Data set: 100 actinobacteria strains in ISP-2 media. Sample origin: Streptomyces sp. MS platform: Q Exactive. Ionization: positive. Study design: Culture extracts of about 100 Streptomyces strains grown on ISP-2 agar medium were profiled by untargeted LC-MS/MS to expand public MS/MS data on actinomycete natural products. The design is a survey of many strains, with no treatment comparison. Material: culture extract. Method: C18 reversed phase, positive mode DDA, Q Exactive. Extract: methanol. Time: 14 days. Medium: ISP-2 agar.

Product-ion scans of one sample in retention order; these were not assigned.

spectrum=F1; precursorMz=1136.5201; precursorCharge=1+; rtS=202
|mz|abundance|
|---:|---:|
|284.124|714|
|369.213|274|
|397.208|709|
|429.234|99|
|468.281|136|
|496.276|359|
|625.318|133|
|825.435|999|
|826.437|182|
|923.413|248|
//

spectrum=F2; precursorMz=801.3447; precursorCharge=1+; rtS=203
|mz|abundance|
|---:|---:|
|185.092|282|
|212.103|691|
|257.095|149|
|282.108|190|
|300.119|524|
|360.192|188|
|371.138|320|
|413.203|130|
|431.213|999|
|432.217|116|
//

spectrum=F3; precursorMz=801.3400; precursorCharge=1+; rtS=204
|mz|abundance|
|---:|---:|
|185.092|342|
|212.103|733|
|257.095|156|
|282.108|217|
|300.119|487|
|360.192|186|
|371.138|325|
|413.202|128|
|431.214|999|
|511.213|121|
//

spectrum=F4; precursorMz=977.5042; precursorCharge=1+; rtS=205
|mz|abundance|
|---:|---:|
|200.139|287|
|228.134|392|
|262.119|654|
|297.156|999|
|315.166|467|
|376.162|329|
|410.240|360|
|475.230|218|
|508.240|345|
|672.335|304|
//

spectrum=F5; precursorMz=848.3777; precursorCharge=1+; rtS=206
|mz|abundance|
|---:|---:|
|147.076|160|
|229.155|250|
|230.077|201|
|275.069|187|
|344.091|177|
|371.102|362|
|389.112|999|
|457.175|296|
|474.202|375|
|502.197|468|
//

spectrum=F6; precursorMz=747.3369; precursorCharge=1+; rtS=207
|mz|abundance|
|---:|---:|
|129.102|253|
|147.113|144|
|226.155|255|
|229.155|55|
|244.166|999|
|245.169|66|
|329.116|57|
|357.111|429|
|504.180|42|
|747.338|577|
//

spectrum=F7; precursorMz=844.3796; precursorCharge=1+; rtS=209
|mz|abundance|
|---:|---:|
|115.087|91|
|198.124|98|
|226.119|982|
|273.127|149|
|341.146|833|
|342.149|124|
|440.214|88|
|441.197|192|
|458.224|999|
|459.228|119|
//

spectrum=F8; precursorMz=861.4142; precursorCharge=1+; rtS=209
|mz|abundance|
|---:|---:|
|226.119|547|
|273.127|86|
|341.146|511|
|342.149|53|
|387.169|87|
|440.214|98|
|441.197|116|
|458.224|999|
|459.228|110|
|595.254|59|
//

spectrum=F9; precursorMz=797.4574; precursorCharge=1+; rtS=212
|mz|abundance|
|---:|---:|
|185.092|483|
|203.103|442|
|215.139|450|
|227.103|616|
|257.150|439|
|298.176|715|
|339.155|999|
|358.196|493|
|464.203|421|
|583.324|431|
//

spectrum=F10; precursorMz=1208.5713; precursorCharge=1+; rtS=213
|mz|abundance|
|---:|---:|
|283.140|36|
|415.196|24|
|440.226|29|
|512.210|205|
|561.930|27|
|592.238|29|
|794.343|29|
|879.430|44|
|1080.153|25|
|1208.568|999|
//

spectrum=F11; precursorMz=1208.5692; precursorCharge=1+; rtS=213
|mz|abundance|
|---:|---:|
|140.038|27|
|197.213|26|
|283.139|27|
|328.187|28|
|415.196|41|
|512.210|197|
|907.425|30|
|968.495|55|
|1022.490|30|
|1208.569|999|
//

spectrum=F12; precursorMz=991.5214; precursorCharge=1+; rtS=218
|mz|abundance|
|---:|---:|
|200.139|435|
|228.134|557|
|262.118|619|
|297.156|999|
|315.166|425|
|376.161|334|
|410.240|325|
|489.245|238|
|508.240|324|
|672.335|361|
//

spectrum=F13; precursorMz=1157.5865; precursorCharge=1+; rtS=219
|mz|abundance|
|---:|---:|
|212.103|392|
|229.155|999|
|440.250|363|
|470.204|124|
|516.209|143|
|534.219|364|
|605.256|316|
|690.345|320|
|700.330|134|
|718.340|189|
//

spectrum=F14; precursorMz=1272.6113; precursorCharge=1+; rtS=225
|mz|abundance|
|---:|---:|
|167.081|112|
|212.103|406|
|229.155|999|
|230.158|78|
|440.250|481|
|498.198|88|
|516.209|98|
|534.219|197|
|720.282|80|
|833.365|99|
//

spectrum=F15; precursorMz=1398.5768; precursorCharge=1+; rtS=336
|mz|abundance|
|---:|---:|
|173.021|116|
|261.037|49|
|311.258|251|
|335.074|138|
|381.264|719|
|399.274|214|
|553.277|999|
|554.280|49|
|571.288|62|
//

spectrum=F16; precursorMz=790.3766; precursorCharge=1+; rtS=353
|mz|abundance|
|---:|---:|
|105.070|999|
|106.073|45|
|121.065|290|
|147.065|86|
|267.123|95|
|387.180|134|
//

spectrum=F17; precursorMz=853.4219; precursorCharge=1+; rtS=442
|mz|abundance|
|---:|---:|
|325.059|126|
|342.062|290|
|413.099|999|
|414.104|142|
|507.103|54|
|571.168|107|
|593.550|246|
|595.168|73|
|613.179|140|
|853.424|339|
//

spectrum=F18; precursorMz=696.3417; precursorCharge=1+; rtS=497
|mz|abundance|
|---:|---:|
|525.180|307|
|526.183|43|
|581.243|999|
|582.246|202|
|637.305|309|
|638.309|75|
//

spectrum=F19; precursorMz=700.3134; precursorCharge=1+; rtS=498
|mz|abundance|
|---:|---:|
|659.287|999|
|660.290|263|
|700.314|181|
//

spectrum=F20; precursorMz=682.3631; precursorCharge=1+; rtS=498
|mz|abundance|
|---:|---:|
|123.042|158|
|123.080|70|
|525.179|278|
|581.243|999|
|582.246|197|
|583.250|107|
|584.252|230|
|637.305|422|
|638.308|106|
|640.314|79|
//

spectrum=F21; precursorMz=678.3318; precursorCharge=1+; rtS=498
|mz|abundance|
|---:|---:|
|393.086|44|
|525.180|365|
|526.183|60|
|581.243|999|
|582.246|201|
|637.305|192|
|638.309|51|
//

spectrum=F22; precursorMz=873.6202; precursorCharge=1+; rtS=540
|mz|abundance|
|---:|---:|
|315.156|45|
|441.297|839|
|442.300|111|
|455.313|999|
|456.316|124|
//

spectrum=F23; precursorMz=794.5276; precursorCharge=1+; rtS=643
|mz|abundance|
|---:|---:|
|181.995|999|
|317.206|122|
|465.235|86|
|522.293|61|
|737.470|229|
|738.473|59|
|794.528|742|
//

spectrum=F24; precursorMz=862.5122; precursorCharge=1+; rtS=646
|mz|abundance|
|---:|---:|
|181.995|622|
|226.952|50|
|283.019|796|
|284.022|68|
|317.206|54|
|579.534|76|
|580.537|59|
|737.469|118|
|794.528|999|
|795.531|230|
//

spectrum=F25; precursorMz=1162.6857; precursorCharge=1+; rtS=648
|mz|abundance|
|---:|---:|
|162.076|228|
|341.305|59|
|422.106|46|
|579.535|999|
|580.538|122|
//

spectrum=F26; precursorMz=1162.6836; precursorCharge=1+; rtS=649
|mz|abundance|
|---:|---:|
|162.076|205|
|341.305|52|
|422.106|55|
|579.535|999|
|580.538|143|
//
